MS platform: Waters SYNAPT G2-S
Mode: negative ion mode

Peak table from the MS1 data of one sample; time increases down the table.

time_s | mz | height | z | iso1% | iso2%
749 | 136.863 | 2.0e2 | - | - | -
749 | 616.741 | 2.0e2 | - | - | -
749 | 757.810 | 1.8e2 | - | - | -
752 | 196.023 | 3.4e2 | - | - | -
752 | 748.818 | 1.8e2 | - | - | -
752 | 137.025 | 1.7e2 | - | - | -
752 | 841.266 | 1.3e2 | - | - | -
757 | 209.078 | 4.4e2 | - | - | -
757 | 246.036 | 4.1e2 | - | - | -
757 | 239.065 | 3.4e2 | - | - | -
757 | 121.030 | 3.2e2 | - | - | -
757 | 574.763 | 3.1e2 | - | - | -
757 | 151.012 | 3.0e2 | - | - | -
757 | 294.180 | 2.9e2 | - | - | -
757 | 836.678 | 2.8e2 | - | - | -
757 | 142.995 | 2.5e2 | - | - | -
760 | 516.806 | 7.2e2 | - | - | -
760 | 432.853 | 4.0e2 | - | - | -
760 | 311.198 | 2.4e2 | - | - | -
760 | 167.032 | 2.2e2 | - | - | -
760 | 689.827 | 2.0e2 | - | - | -
760 | 426.254 | 1.4e2 | - | - | -
765 | 515.121 | 5.6e2 | - | - | -
765 | 794.695 | 3.6e2 | - | - | -
765 | 501.847 | 3.1e2 | - | - | -
765 | 132.900 | 2.8e2 | - | - | -
765 | 705.792 | 2.7e2 | - | - | -
765 | 307.192 | 2.6e2 | - | - | -
765 | 810.753 | 2.3e2 | - | - | -
765 | 683.038 | 2.2e2 | - | - | -
765 | 660.724 | 2.1e2 | - | - | -
765 | 136.040 | 1.8e2 | - | - | -
768 | 279.161 | 1.3e3 | 1 | 23 | -
768 | 321.206 | 1.1e3 | 1 | 26 | -
768 | 364.864 | 5.6e2 | - | - | -
768 | 392.871 | 3.6e2 | - | - | -
768 | 583.108 | 2.8e2 | - | - | -
768 | 179.054 | 2.5e2 | - | - | -
768 | 801.760 | 2.5e2 | - | - | -
768 | 212.000 | 2.2e2 | - | - | -
768 | 653.786 | 2.0e2 | - | - | -
768 | 792.751 | 1.9e2 | - | - | -
768 | 274.879 | 1.7e2 | - | - | -
772 | 183.011 | 9.1e2 | - | - | -
772 | 154.946 | 4.4e2 | - | - | -
772 | 486.857 | 3.1e2 | - | - | -
772 | 265.948 | 2.5e2 | - | - | -
772 | 233.970 | 2.5e2 | - | - | -
772 | 547.068 | 1.8e2 | - | - | -
772 | 492.807 | 1.8e2 | - | - | -
777 | 736.740 | 7.5e2 | - | - | -
777 | 213.014 | 6.9e2 | - | - | -
777 | 425.251 | 6.5e2 | - | - | -
777 | 395.125 | 5.2e2 | - | - | -
777 | 349.908 | 3.5e2 | - | - | -
777 | 615.052 | 2.7e2 | - | - | -
777 | 744.677 | 1.5e2 | - | - | -
780 | 104.954 | 5.0e2 | - | - | -
780 | 654.775 | 5.0e2 | - | - | -
780 | 138.019 | 4.2e2 | - | - | -
780 | 377.155 | 3.8e2 | - | - | -
780 | 409.303 | 2.8e2 | - | - | -
780 | 369.122 | 2.0e2 | - | - | -
785 | 178.050 | 1.2e3 | - | - | -
785 | 323.163 | 3.9e2 | - | - | -
785 | 518.809 | 3.0e2 | - | - | -
785 | 768.682 | 1.8e2 | - | - | -
785 | 444.928 | 1.7e2 | - | - | -
788 | 280.905 | 8.0e2 | - | - | -
788 | 531.095 | 4.7e2 | - | - | -
788 | 599.079 | 4.3e2 | - | - | -
788 | 586.792 | 4.0e2 | - | - | -
788 | 125.929 | 3.8e2 | - | - | -
788 | 250.143 | 3.4e2 | - | - | -
788 | 569.833 | 3.2e2 | - | - | -
788 | 751.027 | 2.5e2 | - | - | -
788 | 819.006 | 1.7e2 | - | - | -
788 | 308.959 | 1.5e2 | - | - | -
793 | 820.700 | 1.0e3 | - | - | -
793 | 621.838 | 9.6e2 | - | - | -
793 | 313.171 | 9.5e2 | - | - | -
793 | 390.875 | 9.4e2 | - | - | -
793 | 432.849 | 9.4e2 | - | - | -
793 | 351.216 | 8.5e2 | - | - | -
793 | 447.136 | 6.3e2 | - | - | -
793 | 668.754 | 5.0e2 | - | - | -
793 | 822.701 | 4.9e2 | - | - | -
793 | 667.062 | 3.6e2 | - | - | -
793 | 735.053 | 3.5e2 | - | - | -
793 | 337.201 | 2.9e2 | - | - | -
793 | 263.957 | 1.8e2 | - | - | -
796 | 293.176 | 1.3e3 | - | - | -
796 | 762.749 | 1.2e3 | - | - | -
796 | 736.735 | 1.2e3 | - | - | -
796 | 722.764 | 1.2e3 | - | - | -
796 | 584.793 | 1.1e3 | - | - | -
796 | 610.804 | 1.0e3 | - | - | -
796 | 526.846 | 9.8e2 | - | - | -
796 | 638.807 | 9.0e2 | - | - | -
796 | 594.831 | 8.1e2 | - | - | -
796 | 485.869 | 7.7e2 | - | - | -
796 | 705.796 | 6.8e2 | - | - | -
796 | 212.909 | 6.1e2 | - | - | -
796 | 401.907 | 5.7e2 | - | - | -
796 | 712.733 | 5.6e2 | - | - | -
796 | 654.782 | 5.3e2 | - | - | -
796 | 128.959 | 5.2e2 | - | - | -
796 | 240.927 | 5.2e2 | - | - | -
796 | 710.741 | 5.1e2 | - | - | -
796 | 844.741 | 5.1e2 | - | - | -
796 | 510.872 | 4.7e2 | - | - | -
796 | 642.751 | 4.5e2 | - | - | -
796 | 596.828 | 4.0e2 | - | - | -
796 | 145.923 | 4.0e2 | - | - | -
796 | 726.710 | 3.8e2 | - | - | -
796 | 847.710 | 3.6e2 | - | - | -
796 | 843.745 | 3.3e2 | - | - | -
796 | 780.764 | 3.3e2 | - | - | -
796 | 600.770 | 2.7e2 | - | - | -
796 | 759.772 | 2.4e2 | - | - | -
796 | 376.942 | 1.9e2 | - | - | -
800 | 129.975 | 1.0e3 | - | - | -
800 | 458.859 | 1.0e3 | - | - | -
800 | 738.738 | 7.5e2 | - | - | -
805 | 408.842 | 6.0e2 | - | - | -
808 | 136.863 | 9.5e2 | - | - | -
808 | 235.907 | 6.0e2 | - | - | -
808 | 191.917 | 5.4e2 | - | - | -
808 | 180.923 | 4.0e2 | - | - | -
808 | 394.886 | 3.8e2 | - | - | -
808 | 353.196 | 3.8e2 | - | - | -
808 | 392.846 | 3.1e2 | - | - | -
808 | 342.867 | 2.1e2 | - | - | -
813 | 168.988 | 1.1e3 | - | - | -
813 | 224.060 | 1.1e3 | - | - | -
813 | 184.875 | 1.0e3 | - | - | -
813 | 186.873 | 6.8e2 | - | - | -
813 | 185.884 | 6.4e2 | - | - | -
813 | 200.879 | 6.3e2 | - | - | -
813 | 268.865 | 6.1e2 | - | - | -
817 | 281.119 | 1.1e3 | - | - | -
817 | 149.994 | 7.9e2 | - | - | -
817 | 261.847 | 6.5e2 | - | - | -
817 | 173.870 | 6.3e2 | - | - | -
817 | 265.826 | 5.5e2 | - | - | -
817 | 246.885 | 3.1e2 | - | - | -
817 | 162.932 | 3.0e2 | - | - | -
817 | 447.802 | 2.9e2 | - | - | -
817 | 348.855 | 1.9e2 | - | - | -
821 | 263.863 | 9.2e2 | - | - | -
821 | 246.072 | 7.2e2 | - | - | -
821 | 217.860 | 6.7e2 | - | - | -
821 | 326.900 | 4.9e2 | - | - | -
821 | 505.792 | 4.4e2 | - | - | -
821 | 392.776 | 3.0e2 | - | - | -
821 | 437.809 | 2.8e2 | - | - | -
821 | 440.881 | 2.3e2 | - | - | -
821 | 378.774 | 2.1e2 | - | - | -
825 | 167.917 | 1.3e3 | - | - | -
825 | 143.935 | 1.0e3 | - | - | -
825 | 492.797 | 1.0e3 | 1 | 24 | -
825 | 117.936 | 7.8e2 | - | - | -
825 | 482.803 | 7.0e2 | - | - | -
825 | 218.867 | 6.0e2 | - | - | -
825 | 166.909 | 5.9e2 | - | - | -
825 | 418.838 | 5.6e2 | - | - | -
825 | 427.852 | 5.4e2 | - | - | -
825 | 595.688 | 5.2e2 | - | - | -
825 | 550.787 | 4.9e2 | - | - | -
825 | 416.840 | 4.7e2 | - | - | -
825 | 247.891 | 3.7e2 | - | - | -
825 | 469.770 | 3.6e2 | - | - | -
825 | 190.872 | 3.6e2 | - | - | -
825 | 321.853 | 3.4e2 | - | - | -
825 | 342.821 | 3.3e2 | - | - | -
825 | 375.838 | 3.2e2 | - | - | -
825 | 205.932 | 2.8e2 | - | - | -
825 | 275.903 | 2.7e2 | - | - | -
825 | 346.798 | 2.0e2 | - | - | -
825 | 445.822 | 1.5e2 | - | - | -
828 | 294.827 | 9.8e2 | - | - | -
828 | 211.907 | 9.7e2 | - | - | -
828 | 291.880 | 9.6e2 | - | - | -
828 | 350.853 | 9.5e2 | - | - | -
828 | 135.901 | 8.9e2 | - | - | -
828 | 149.907 | 8.7e2 | - | - | -
828 | 323.854 | 8.3e2 | - | - | -
828 | 206.971 | 6.9e2 | - | - | -
828 | 225.895 | 6.8e2 | - | - | -
828 | 237.905 | 6.6e2 | - | - | -
828 | 463.760 | 4.8e2 | - | - | -
828 | 285.906 | 4.1e2 | - | - | -
828 | 354.831 | 3.9e2 | - | - | -
828 | 346.835 | 3.7e2 | - | - | -
828 | 193.917 | 3.5e2 | - | - | -
828 | 478.764 | 3.5e2 | - | - | -
828 | 576.745 | 3.5e2 | - | - | -
828 | 443.823 | 3.3e2 | - | - | -
828 | 260.859 | 3.2e2 | - | - | -
828 | 250.840 | 2.9e2 | - | - | -
